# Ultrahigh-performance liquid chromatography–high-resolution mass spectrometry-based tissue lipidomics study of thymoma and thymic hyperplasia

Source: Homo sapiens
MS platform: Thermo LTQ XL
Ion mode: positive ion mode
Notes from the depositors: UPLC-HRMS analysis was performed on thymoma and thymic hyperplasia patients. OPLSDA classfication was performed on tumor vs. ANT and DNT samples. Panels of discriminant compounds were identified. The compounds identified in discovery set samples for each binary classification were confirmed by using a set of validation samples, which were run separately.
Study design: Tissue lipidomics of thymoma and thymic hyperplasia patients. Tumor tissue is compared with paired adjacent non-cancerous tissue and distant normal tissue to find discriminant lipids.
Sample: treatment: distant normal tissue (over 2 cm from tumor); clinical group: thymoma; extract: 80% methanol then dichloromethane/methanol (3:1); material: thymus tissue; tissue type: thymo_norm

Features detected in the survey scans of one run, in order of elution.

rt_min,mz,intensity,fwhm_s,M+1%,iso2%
10.35,999.837,5.6e3,16,-,-
10.35,256.176,4.4e3,87,-,-
10.35,429.377,4.3e3,9,-,-
10.37,764.638,7.1e3,43,35,-
10.37,781.607,4.7e3,16,-,-
10.37,798.637,4.5e3,22,-,-
10.40,998.834,7.3e3,11,-,-
10.40,136.061,4.9e3,13,-,-
10.40,171.067,4.1e3,25,-,-
10.43,212.149,5.1e3,36,-,-
10.43,331.340,4.3e3,69,-,-
10.43,360.362,4.0e3,41,-,-
10.45,128.070,4.1e3,23,-,-
10.47,199.961,8.3e3,27,-,-
10.47,100.075,6.0e3,22,-,-
10.47,100.112,5.8e3,18,-,-
10.48,102.130,5.3e3,10,-,-
10.48,966.370,4.3e3,16,-,-
10.50,195.123,6.4e3,22,-,-
10.50,428.390,4.0e3,12,-,-
10.52,657.485,4.1e4,15,34,-
10.52,199.964,8.1e3,9,-,-
10.52,116.107,4.6e3,20,-,-
10.55,641.511,4.1e4,17,38,-
10.55,384.372,7.1e3,10,-,-
10.55,338.334,6.5e3,20,-,-
10.55,1025.853,4.3e3,19,-,-
10.57,686.207,7.3e3,15,-,-
10.60,429.416,1.1e4,19,-,-
10.60,385.360,6.0e3,23,-,-
10.60,636.575,4.7e3,10,-,-
10.60,265.008,4.1e3,69,-,-
10.60,172.153,4.0e3,14,-,-
10.62,384.335,1.9e4,37,31,-
10.62,728.584,1.6e4,19,43,-
10.62,408.335,4.8e3,42,-,-
10.62,807.623,4.0e3,14,76,-
10.63,754.574,2.9e4,16,50,-
10.63,229.199,4.3e3,24,-,-
10.65,1024.851,5.0e3,22,-,-
10.65,223.149,4.9e3,12,-,-
10.67,336.326,9.6e3,24,-,-
10.67,338.328,8.9e3,14,-,-
10.67,812.509,6.2e3,21,49,-
10.67,429.373,6.0e3,12,-,-
10.67,548.539,4.6e3,16,-,-
10.67,643.517,4.5e3,17,-,-
10.67,176.107,4.1e3,76,-,-
10.67,139.058,4.1e3,20,-,-
10.68,384.369,7.2e3,7,-,-
10.68,588.531,6.1e3,13,-,-
10.68,611.607,5.4e3,16,-,-
10.70,750.539,2.2e4,16,44,-
10.70,728.535,1.3e4,10,-,-
10.72,762.564,5.2e3,16,-,-
10.73,758.605,7.5e3,17,-,-
10.73,784.581,5.1e3,20,-,-
10.73,117.102,4.2e3,66,-,-
10.75,759.603,6.3e3,12,-,-
10.75,429.508,5.5e3,15,-,-
10.75,384.383,4.4e3,8,-,-
10.75,384.313,4.3e3,12,-,-
10.76,125.071,6.6e3,8,-,-
10.76,424.301,4.0e3,45,-,-
10.78,384.337,2.7e4,16,-,-
10.78,429.396,1.4e4,6,-,-
10.78,198.087,1.3e4,9,-,-
10.78,429.419,1.1e4,23,-,-
10.78,759.671,1.1e4,12,-,-
10.78,759.612,8.3e3,11,-,-
10.78,762.635,7.7e3,11,58,-
10.78,762.574,7.5e3,10,-,-
10.78,729.540,6.2e3,12,-,-
10.78,385.361,5.9e3,19,-,-
10.78,429.515,5.1e3,8,-,-
10.78,429.385,4.5e3,24,-,-
10.80,762.576,6.0e3,15,-,-
10.80,686.208,5.6e3,9,-,-
10.80,966.395,4.3e3,9,-,-
10.80,676.679,4.3e3,97,-,-
10.80,766.573,4.2e3,32,-,-
10.81,199.956,9.3e3,9,-,-
10.83,198.091,1.3e4,11,-,-
10.83,384.369,7.0e3,17,-,-
10.85,122.096,3.2e4,123,-,-
10.85,338.329,1.3e4,6,-,-
10.85,199.961,7.3e3,8,-,-
10.85,662.571,5.7e3,17,48,-
10.85,781.618,5.1e3,15,-,-
10.86,796.583,2.7e4,13,46,16
10.86,171.992,7.0e3,13,-,-
10.86,279.094,4.4e3,62,-,-
10.88,386.360,4.2e3,33,-,-
10.89,413.785,9.1e3,14,-,-
10.89,573.444,4.6e3,32,-,-
10.89,812.630,4.2e3,13,-,-
10.91,788.552,1.7e4,12,48,-
10.91,788.525,6.2e3,8,45,-
10.93,789.648,1.3e4,14,-,-
10.93,199.958,9.6e3,13,-,-
10.93,384.372,5.7e3,6,-,-
10.93,792.625,5.7e3,13,-,-
10.93,429.367,4.2e3,54,-,-
10.94,789.582,8.9e3,13,-,-
10.94,197.157,6.0e3,20,-,-
10.94,799.822,4.6e3,20,-,-
10.96,385.343,6.1e3,11,-,-
10.96,385.361,5.1e3,44,-,-
10.96,750.550,4.6e3,11,-,-
10.96,904.590,4.2e3,31,-,-
10.98,592.566,3.0e4,14,41,9
10.98,788.503,6.2e3,4,-,-
10.98,788.739,4.1e3,5,-,-
10.98,811.697,4.1e3,6,-,-
10.98,117.102,4.1e3,14,-,-
10.99,788.664,1.7e4,17,-,-
10.99,788.562,1.3e4,16,46,-
10.99,872.567,4.1e3,23,-,-
11.01,212.149,4.5e3,46,-,-
11.01,799.814,4.4e3,37,-,-
11.02,187.047,4.2e3,68,-,-
11.04,789.664,1.1e4,27,-,-
11.06,789.574,5.3e3,7,-,-
11.07,601.401,5.5e3,7,-,-
11.07,788.531,4.3e3,10,-,-
11.07,788.718,4.1e3,7,-,-
11.09,338.331,1.0e4,5,-,-
11.09,790.668,7.4e3,17,-,-
11.09,789.678,5.9e3,15,-,-
11.09,339.335,5.2e3,31,-,-
11.09,966.319,5.0e3,7,-,-
11.11,790.645,9.0e3,8,-,-
11.16,273.254,9.0e3,96,-,-
11.16,799.826,4.0e3,6,-,-
11.17,199.959,7.3e3,10,-,-
11.17,213.005,5.1e3,61,-,-
11.19,429.472,5.3e3,11,-,-
11.21,778.574,1.6e4,16,50,-
11.21,644.596,8.6e3,15,46,-
11.22,675.675,8.1e3,33,-,-
11.22,199.953,5.6e3,7,-,-
11.24,427.389,1.3e4,166,-,-
11.24,429.416,1.3e4,28,-,-
11.24,168.123,6.0e3,10,-,-
11.24,429.479,4.3e3,5,-,-
11.27,172.097,4.1e3,8,-,-
11.29,816.636,8.1e3,25,-,-
11.29,338.334,7.0e3,20,-,-
11.29,685.209,6.3e3,9,-,-
11.29,267.983,6.0e3,33,-,-
11.31,338.330,9.6e3,23,-,-
11.32,109.076,1.2e4,129,-,-
11.32,429.394,1.1e4,21,-,-
11.32,137.107,5.3e3,21,-,-
11.32,792.573,4.9e3,10,-,-
11.34,756.579,6.5e3,16,-,-
11.34,238.095,5.8e3,44,-,-
11.39,198.088,1.1e4,8,-,-
11.39,764.638,5.6e3,12,30,-
11.39,598.575,5.3e3,59,-,-
11.39,172.064,4.4e3,35,-,-
11.39,191.086,4.1e3,18,-,-
11.42,265.008,4.2e3,55,-,-
11.44,151.096,5.2e3,20,-,-
11.46,384.364,6.8e3,28,-,-
11.47,789.665,1.0e4,39,-,-
11.47,152.947,4.0e3,16,-,-
11.49,788.551,4.9e3,7,-,-
11.51,720.552,4.3e3,13,-,-
11.52,198.090,1.0e4,9,-,-
11.54,565.565,4.3e3,15,-,-
11.57,788.651,7.3e3,13,-,-
11.57,199.955,5.4e3,8,-,-
11.57,429.373,5.3e3,9,-,-
11.62,716.558,1.4e4,18,-,-
11.62,198.086,1.0e4,9,-,-
11.62,772.583,7.9e3,19,67,-
11.62,429.453,4.4e3,7,-,-
11.62,769.554,4.2e3,29,-,-
11.64,199.961,5.0e3,5,-,-
11.66,749.577,4.1e3,15,-,-
11.67,199.957,7.5e3,29,-,-
11.67,717.561,5.5e3,16,-,-
11.67,174.055,5.1e3,12,-,-
11.67,171.067,4.7e3,16,-,-
11.67,429.367,4.1e3,14,-,-
11.71,429.394,1.3e4,16,-,-
11.71,385.343,7.3e3,15,-,-
11.71,768.562,4.2e3,12,-,-
11.73,384.336,1.6e4,18,37,-
11.79,776.615,5.9e3,14,41,-
11.79,384.376,4.8e3,26,-,-
11.79,460.268,4.2e3,56,-,-
11.81,199.954,7.0e3,10,-,-
11.81,192.138,4.1e3,8,-,-
11.81,429.376,4.1e3,9,-,-
11.83,384.324,7.2e3,17,-,-
11.83,384.370,6.9e3,39,-,-
11.84,384.339,2.6e4,5,-,-
11.86,429.395,1.0e4,19,-,-
11.88,384.325,5.7e3,22,-,-
11.89,199.957,7.0e3,17,-,-
11.89,166.086,6.2e3,40,-,-
11.89,339.335,4.5e3,14,-,-
11.95,429.432,6.0e3,11,-,-
11.95,136.062,5.1e3,20,-,-
11.96,174.128,4.5e3,11,-,-
11.96,966.222,4.1e3,7,-,-
11.98,198.088,9.2e3,7,-,-
11.98,117.102,4.9e3,12,-,-
12.00,236.113,4.8e3,8,-,-
12.01,761.652,9.4e3,20,47,-
12.01,384.376,5.3e3,20,-,-
12.03,429.387,4.4e3,5,-,-
12.05,125.107,2.4e4,267,-,-
12.06,429.424,8.3e3,7,-,-
12.08,844.604,6.2e3,21,52,-
12.10,259.966,4.0e3,117,-,-
12.12,429.418,1.2e4,21,-,-
12.12,198.086,1.0e4,11,-,-
12.13,800.671,1.5e4,14,-,-
12.15,818.589,8.7e3,24,53,-
12.23,746.615,6.0e3,18,-,-
12.25,198.088,1.0e4,11,-,-
12.25,746.603,9.3e3,18,50,-
12.25,305.303,4.9e3,78,-,-
12.27,780.589,4.0e4,16,38,9
12.27,338.335,6.1e3,19,-,-
12.27,786.251,5.8e3,16,73,-
12.27,238.096,4.5e3,22,-,-
12.29,384.366,8.0e3,6,-,-
12.29,384.372,6.0e3,9,-,-
12.29,429.434,5.9e3,26,-,-
12.29,385.359,5.1e3,8,-,-
12.29,799.819,4.2e3,85,-,-
12.29,385.362,4.0e3,25,-,-
12.30,429.397,1.3e4,7,-,-
12.30,429.417,9.4e3,17,24,-
12.30,384.331,7.5e3,12,-,-
12.30,161.071,6.2e3,19,-,-
12.32,774.626,4.4e3,25,-,-
12.32,429.377,4.2e3,15,-,-
12.34,125.986,3.4e4,133,-,-
12.34,384.356,1.6e4,15,-,-
12.34,813.683,5.4e3,30,-,-
12.35,831.693,5.5e3,23,-,-
12.39,774.655,2.2e4,22,-,-
12.39,199.956,6.7e3,26,-,-
12.39,227.165,5.9e3,10,-,-
12.40,124.039,4.2e3,12,-,-
12.44,773.653,5.3e4,22,-,-
12.46,338.332,7.8e3,9,-,-
12.46,775.657,4.7e3,23,-,-
12.49,384.336,1.3e4,34,-,-
12.49,384.371,5.8e3,28,-,-
12.49,175.163,5.4e3,20,-,-
12.52,802.630,6.3e3,25,-,-
12.52,429.373,4.1e3,46,-,-
12.54,103.123,3.8e4,277,-,-
12.54,198.087,9.6e3,10,-,-
12.54,129.102,4.2e3,9,-,-
12.61,144.102,1.5e4,68,-,-
12.61,160.181,1.1e4,159,-,-
12.63,104.107,2.4e4,160,-,-
12.63,384.337,1.4e4,19,28,-
12.63,198.083,8.1e3,10,-,-
12.66,113.107,1.5e4,76,-,-
12.68,199.956,5.9e3,14,-,-
12.70,115.123,7.7e3,21,-,-
12.70,586.539,4.1e3,19,-,-
12.71,800.671,2.8e4,22,20,-
12.71,748.620,2.6e4,24,-,-
12.71,429.396,1.2e4,7,16,-
12.71,385.343,4.3e3,9,-,-
12.78,760.225,7.2e3,7,-,-
12.80,749.623,1.4e4,25,-,-
12.85,205.086,6.6e3,50,-,-
12.85,138.091,4.5e3,23,-,-
12.87,198.086,8.8e3,26,-,-
12.87,146.117,4.2e3,19,-,-
12.88,429.428,6.0e3,9,-,-
12.90,384.364,6.5e3,25,-,-
12.90,338.322,4.3e3,27,-,-
12.92,662.571,1.6e4,17,42,10
12.92,634.487,5.4e3,12,-,-
12.92,782.606,4.4e3,19,-,-
12.94,385.342,5.5e3,11,-,-
12.95,640.587,2.6e4,13,-,-
12.95,151.035,1.4e4,35,-,-
12.97,617.511,2.2e4,16,40,8
12.97,633.484,1.4e4,15,-,-
13.01,641.589,9.2e3,15,-,-
13.01,172.153,5.0e3,20,-,-
13.02,774.636,1.2e4,30,47,-
13.02,384.323,6.7e3,36,-,-
13.02,384.379,4.3e3,24,-,-
13.02,171.992,4.2e3,5,-,-
13.04,152.071,1.2e4,136,-,-
13.04,166.086,5.5e3,30,-,-
13.04,429.441,4.8e3,8,-,-
13.06,113.070,4.5e3,9,-,-
13.07,704.557,6.8e3,17,44,-
13.07,213.005,4.8e3,55,-,-
13.09,111.091,1.1e4,104,-,-
13.09,198.087,9.5e3,17,-,-
13.09,429.392,7.0e3,16,-,-
13.11,104.070,1.4e4,21,-,-
13.11,643.526,9.2e3,17,-,-
13.11,429.432,5.2e3,15,-,-
13.12,199.960,6.4e3,14,-,-
13.14,666.602,1.2e4,15,49,-
13.14,116.081,1.1e4,147,-,-
13.14,659.499,7.1e3,17,45,-
13.14,199.963,4.7e3,6,-,-
13.14,161.107,4.1e3,62,-,-
13.16,639.574,2.1e4,17,-,-
13.16,644.530,4.2e3,15,-,-
13.18,199.957,7.1e3,25,-,-
13.21,429.395,8.1e3,11,-,-
13.21,256.176,4.0e3,62,-,-
13.23,780.589,1.7e4,22,42,11
13.24,338.328,6.0e3,15,-,-
13.26,384.334,1.3e4,10,-,-
13.26,429.433,5.8e3,13,-,-
13.26,385.342,4.6e3,12,-,-
13.30,759.232,5.2e3,9,-,-
13.31,296.186,4.2e3,23,-,-
13.33,429.367,4.1e3,16,-,-
13.35,578.587,4.5e4,14,29,-
13.35,199.959,5.2e3,9,-,-
13.37,198.086,9.1e3,7,-,-
13.38,384.336,1.6e4,39,-,-
13.40,623.643,4.5e3,14,-,-
13.42,1108.770,1.4e4,18,62,22
13.43,198.083,9.7e3,23,-,-
13.43,774.652,5.2e3,19,-,-
13.43,102.124,4.5e3,23,-,-
13.45,429.396,1.3e4,5,-,-
13.45,429.416,1.2e4,18,-,-
13.45,123.091,6.5e3,65,-,-
13.45,384.371,5.6e3,60,-,-
13.45,133.105,4.4e3,4,-,-
13.45,385.361,4.3e3,18,-,-
13.48,237.112,6.2e3,29,-,-
13.48,199.955,6.2e3,13,-,-
13.52,664.586,5.6e3,23,-,-
13.55,338.322,4.1e3,17,-,-
13.57,436.341,3.1e4,166,-,-
13.59,130.159,3.2e4,174,-,-
13.60,384.372,6.0e3,26,-,-
13.62,151.096,4.2e3,28,-,-
13.64,199.955,6.5e3,7,-,-
13.64,437.344,6.1e3,158,-,-
13.64,429.447,4.7e3,6,-,-
13.64,128.070,4.3e3,32,-,-
13.66,429.421,6.8e3,7,-,-
13.66,195.123,6.5e3,86,-,-
13.66,643.526,6.2e3,32,-,-
13.67,638.571,4.7e4,24,35,6
13.67,110.060,1.2e4,168,-,-
13.67,161.071,4.8e3,19,-,-
13.67,111.055,4.7e3,33,-,-
13.69,429.451,5.4e3,13,-,-
13.71,384.306,4.3e3,22,-,-
13.72,782.605,5.5e3,15,44,-
13.72,429.372,4.5e3,10,-,-
13.76,198.086,1.1e4,13,-,-
13.76,100.112,6.7e3,6,-,-
13.76,630.616,4.1e3,10,-,-
13.79,384.335,2.3e4,16,-,-
13.79,429.418,1.1e4,19,-,-
13.79,384.328,9.8e3,11,31,-
13.81,426.319,1.0e4,10,40,-
13.81,814.715,8.8e3,16,-,-
13.82,835.664,1.1e4,35,56,-
13.82,883.646,7.6e3,18,61,-
13.82,203.424,4.0e3,15,-,-
13.84,338.331,9.1e3,9,-,-
13.84,383.336,5.8e3,7,-,-
13.84,384.382,5.0e3,21,-,-
13.86,431.411,2.2e4,70,-,-
13.86,813.587,4.0e3,7,-,-
13.87,401.373,4.9e3,23,-,-
13.87,284.331,4.5e3,25,-,-
13.89,756.589,2.5e4,18,48,15
13.89,966.272,4.5e3,9,-,-
13.89,352.321,4.1e3,28,-,-
13.90,780.647,5.6e3,10,-,-
13.90,406.338,4.5e3,21,-,-
13.92,384.383,4.8e3,11,-,-
13.92,639.639,4.3e3,11,-,-
13.92,825.623,4.1e3,13,67,-
13.94,787.707,2.4e4,12,52,18
13.94,788.634,1.5e4,19,-,-
13.94,356.352,1.2e4,43,22,-
13.94,788.553,7.1e3,10,-,-
13.94,788.592,4.6e3,8,-,-
13.94,338.319,4.1e3,20,-,-
13.94,871.634,4.0e3,12,-,-
13.95,809.648,2.8e4,11,42,-
